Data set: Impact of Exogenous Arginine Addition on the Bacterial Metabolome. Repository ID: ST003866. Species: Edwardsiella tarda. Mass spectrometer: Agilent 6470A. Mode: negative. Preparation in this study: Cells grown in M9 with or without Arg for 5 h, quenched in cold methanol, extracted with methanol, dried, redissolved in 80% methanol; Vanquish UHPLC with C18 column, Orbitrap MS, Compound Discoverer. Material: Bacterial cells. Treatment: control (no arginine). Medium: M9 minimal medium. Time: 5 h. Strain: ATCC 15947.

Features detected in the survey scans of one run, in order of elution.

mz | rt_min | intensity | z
395.2209 | 8.44 | 7.8e5 | -
130.9152 | 8.44 | 6.2e5 | -
1296.7393 | 8.45 | 2.7e6 | 1
427.8842 | 8.45 | 1.5e6 | -
425.2922 | 8.46 | 2.7e6 | -
522.1772 | 8.46 | 2.4e6 | -
134.8931 | 8.46 | 2.2e6 | -
489.2724 | 8.46 | 1.8e6 | -
1322.7513 | 8.46 | 1.0e6 | -
212.3753 | 8.46 | 2.3e6 | -
212.6264 | 8.46 | 9.7e5 | -
565.2901 | 8.46 | 9.2e5 | -
426.6577 | 8.46 | 8.8e5 | -
106.5648 | 8.46 | 7.9e5 | -
436.2527 | 8.46 | 7.9e5 | -
451.2828 | 8.47 | 3.0e6 | -
106.3146 | 8.47 | 3.0e6 | -
224.8210 | 8.47 | 1.6e6 | -
849.0434 | 8.47 | 1.2e6 | -
212.3816 | 8.47 | 1.0e6 | -
136.8904 | 8.47 | 7.5e5 | -
421.6608 | 8.48 | 2.2e6 | -
224.8169 | 8.48 | 1.3e6 | -
483.2537 | 8.48 | 1.2e6 | -
106.5627 | 8.48 | 1.1e6 | -
421.8558 | 8.48 | 1.1e6 | -
140.0104 | 8.48 | 1.1e6 | -
1323.7566 | 8.48 | 9.5e5 | -
166.0263 | 8.48 | 7.4e5 | -
106.3159 | 8.48 | 1.2e6 | -
109.3619 | 8.48 | 7.9e5 | -
214.0476 | 8.49 | 5.0e6 | -
498.2829 | 8.49 | 2.1e6 | 1
218.8792 | 8.49 | 1.4e6 | -
572.2982 | 8.49 | 1.2e6 | -
482.2503 | 8.50 | 4.2e6 | -
451.4366 | 8.50 | 2.6e6 | -
109.2420 | 8.50 | 2.3e6 | -
548.1924 | 8.50 | 1.4e6 | -
109.3732 | 8.50 | 7.0e5 | -
466.2563 | 8.50 | 1.4e6 | -
219.1305 | 8.50 | 6.2e5 | -
479.2395 | 8.51 | 5.1e6 | 1
878.5272 | 8.51 | 3.8e6 | 1
451.4504 | 8.51 | 3.1e6 | -
880.4952 | 8.51 | 1.1e6 | -
608.2941 | 8.51 | 1.0e6 | -
538.2768 | 8.51 | 9.7e5 | -
100.2826 | 8.51 | 7.0e5 | -
508.2671 | 8.52 | 4.3e6 | 1
1352.8024 | 8.52 | 3.7e6 | 1
451.0878 | 8.52 | 3.4e6 | 1
100.1709 | 8.52 | 2.0e6 | -
112.8187 | 8.52 | 1.8e6 | -
450.8893 | 8.52 | 1.3e6 | -
1348.7668 | 8.52 | 1.3e6 | 1
492.2712 | 8.52 | 1.2e6 | -
112.8201 | 8.52 | 8.7e5 | -
113.0667 | 8.52 | 8.4e5 | -
1037.5704 | 8.52 | 7.8e5 | -
225.3834 | 8.52 | 6.7e5 | -
1025.5845 | 8.52 | 6.6e5 | -
524.2985 | 8.53 | 2.0e6 | 1
451.0788 | 8.53 | 1.9e6 | -
480.2724 | 8.53 | 1.7e6 | 1
454.1460 | 8.53 | 1.7e6 | -
449.6317 | 8.53 | 1.6e6 | -
140.0340 | 8.53 | 5.9e5 | -
447.4149 | 8.54 | 4.5e6 | 1
113.8099 | 8.54 | 1.9e6 | -
453.1176 | 8.54 | 1.8e6 | -
468.2718 | 8.54 | 1.7e6 | -
906.5117 | 8.54 | 1.6e6 | 1
563.3087 | 8.54 | 1.2e6 | -
965.4862 | 8.54 | 1.2e6 | 1
1063.5868 | 8.54 | 1.0e6 | -
529.3033 | 8.54 | 9.5e5 | -
465.2788 | 8.54 | 9.2e5 | -
113.8124 | 8.54 | 9.2e5 | -
1033.4744 | 8.54 | 5.8e5 | -
424.2737 | 8.54 | 5.1e6 | -
520.2531 | 8.54 | 2.4e6 | -
991.5024 | 8.54 | 1.3e6 | 1
535.2398 | 8.54 | 1.3e6 | -
636.2560 | 8.54 | 1.1e6 | -
555.3199 | 8.54 | 1.0e6 | -
153.0787 | 8.54 | 7.3e5 | -
506.2876 | 8.54 | 7.3e5 | -
1059.4887 | 8.54 | 6.7e5 | -
554.2027 | 8.54 | 6.0e5 | -
115.9424 | 8.54 | 5.8e5 | -
129.5623 | 8.54 | 5.6e5 | -
130.9705 | 8.54 | 5.6e5 | -
223.0275 | 8.54 | 5.5e5 | -
482.2037 | 8.55 | 9.5e5 | -
561.2250 | 8.55 | 9.2e5 | -
509.2242 | 8.55 | 8.4e5 | -
115.9222 | 8.55 | 5.9e5 | -
523.2282 | 8.56 | 1.9e6 | -
589.3243 | 8.56 | 1.3e6 | 1
269.2118 | 8.56 | 1.0e6 | -
506.2506 | 8.56 | 7.2e5 | -
512.7889 | 8.56 | 6.2e5 | -
569.3354 | 8.57 | 4.9e6 | 1
299.2584 | 8.57 | 1.5e6 | 1
233.1576 | 8.57 | 1.3e6 | -
680.3025 | 8.57 | 1.2e6 | -
544.2645 | 8.57 | 1.0e6 | -
496.2675 | 8.57 | 9.2e5 | -
615.3433 | 8.57 | 7.1e5 | -
696.1962 | 8.57 | 5.7e5 | -
271.2273 | 8.58 | 9.6e5 | -
102.9554 | 8.58 | 8.0e5 | -
503.2877 | 8.58 | 7.4e5 | -
239.2009 | 8.58 | 6.8e5 | -
221.9460 | 8.58 | 6.4e5 | -
241.2166 | 8.59 | 2.4e6 | 1
267.1574 | 8.59 | 7.1e5 | -
436.2619 | 8.59 | 6.4e5 | -
306.9186 | 8.59 | 6.0e5 | -
242.9428 | 8.60 | 3.1e6 | -
452.9214 | 8.61 | 3.0e6 | -
144.9221 | 8.61 | 2.5e6 | -
559.3150 | 8.61 | 2.1e6 | 1
520.9094 | 8.61 | 2.1e6 | 1
566.3102 | 8.61 | 1.4e6 | 1
226.9652 | 8.61 | 1.3e6 | -
446.9060 | 8.61 | 9.5e5 | -
535.2784 | 8.61 | 8.7e5 | -
384.9345 | 8.62 | 4.6e6 | -
554.2721 | 8.62 | 2.3e6 | 1
310.9305 | 8.62 | 1.9e6 | -
129.9744 | 8.62 | 1.7e6 | -
158.9773 | 8.62 | 1.7e6 | 1
378.9178 | 8.62 | 1.6e6 | -
379.1556 | 8.62 | 1.4e6 | 1
588.8971 | 8.62 | 1.3e6 | -
607.1840 | 8.62 | 1.1e6 | 1
514.8912 | 8.62 | 8.2e5 | -
178.9620 | 8.62 | 7.9e5 | -
552.2944 | 8.62 | 6.0e5 | 1
656.8846 | 8.62 | 5.7e5 | -
152.9945 | 8.63 | 4.3e6 | -
449.1915 | 8.63 | 2.5e6 | -
198.9306 | 8.63 | 1.5e6 | -
507.2832 | 8.63 | 1.3e6 | -
505.2798 | 8.63 | 6.6e5 | 2
522.2821 | 8.64 | 3.0e6 | 1
579.2673 | 8.64 | 8.9e5 | -
263.2012 | 8.64 | 7.4e5 | -
127.0135 | 8.65 | 1.8e6 | -
585.3302 | 8.65 | 1.4e6 | 1
424.2614 | 8.65 | 1.3e6 | -
580.2886 | 8.65 | 1.2e6 | 1
790.2015 | 8.65 | 8.5e5 | -
475.2610 | 8.65 | 8.1e5 | -
545.2734 | 8.65 | 6.8e5 | -
654.2249 | 8.66 | 4.4e6 | 1
832.4743 | 8.66 | 2.7e6 | 1
508.2190 | 8.66 | 2.3e6 | -
722.2131 | 8.66 | 1.8e6 | -
580.2207 | 8.66 | 1.1e6 | -
604.1960 | 8.66 | 9.0e5 | -
129.5623 | 8.66 | 6.9e5 | -
128.9483 | 8.67 | 2.7e6 | -
991.5023 | 8.67 | 2.3e6 | 1
535.2406 | 8.67 | 1.5e6 | -
1059.4919 | 8.67 | 1.2e6 | -
510.2166 | 8.67 | 8.0e5 | -
565.2882 | 8.68 | 1.0e6 | -
1396.7656 | 8.68 | 7.6e5 | -
520.2683 | 8.69 | 1.4e6 | -
762.4386 | 8.69 | 9.3e5 | -
224.8260 | 8.69 | 9.3e5 | -
1376.7932 | 8.69 | 8.2e5 | -
448.4128 | 8.70 | 2.7e6 | -
875.5166 | 8.70 | 2.3e6 | 1
515.2887 | 8.70 | 1.2e6 | -
136.8903 | 8.70 | 1.1e6 | -
140.0103 | 8.70 | 7.4e5 | -
313.1739 | 8.70 | 7.2e5 | -
447.4354 | 8.70 | 3.4e6 | -
453.1163 | 8.70 | 3.2e6 | -
134.8932 | 8.70 | 3.1e6 | -
449.6294 | 8.70 | 2.0e6 | -
572.2969 | 8.70 | 1.8e6 | -
113.0666 | 8.70 | 1.4e6 | -
166.0264 | 8.70 | 5.7e5 | -
154.5791 | 8.70 | 5.7e5 | -
196.0369 | 8.71 | 5.0e6 | -
112.8187 | 8.71 | 3.8e6 | -
100.2824 | 8.71 | 3.3e6 | -
450.8884 | 8.71 | 2.9e6 | -
548.1942 | 8.71 | 2.8e6 | -
214.0477 | 8.71 | 2.2e6 | -
225.3830 | 8.71 | 2.0e6 | -
225.6340 | 8.71 | 1.1e6 | -
225.3901 | 8.71 | 8.7e5 | -
100.3940 | 8.71 | 7.4e5 | -
130.9149 | 8.71 | 6.2e5 | -
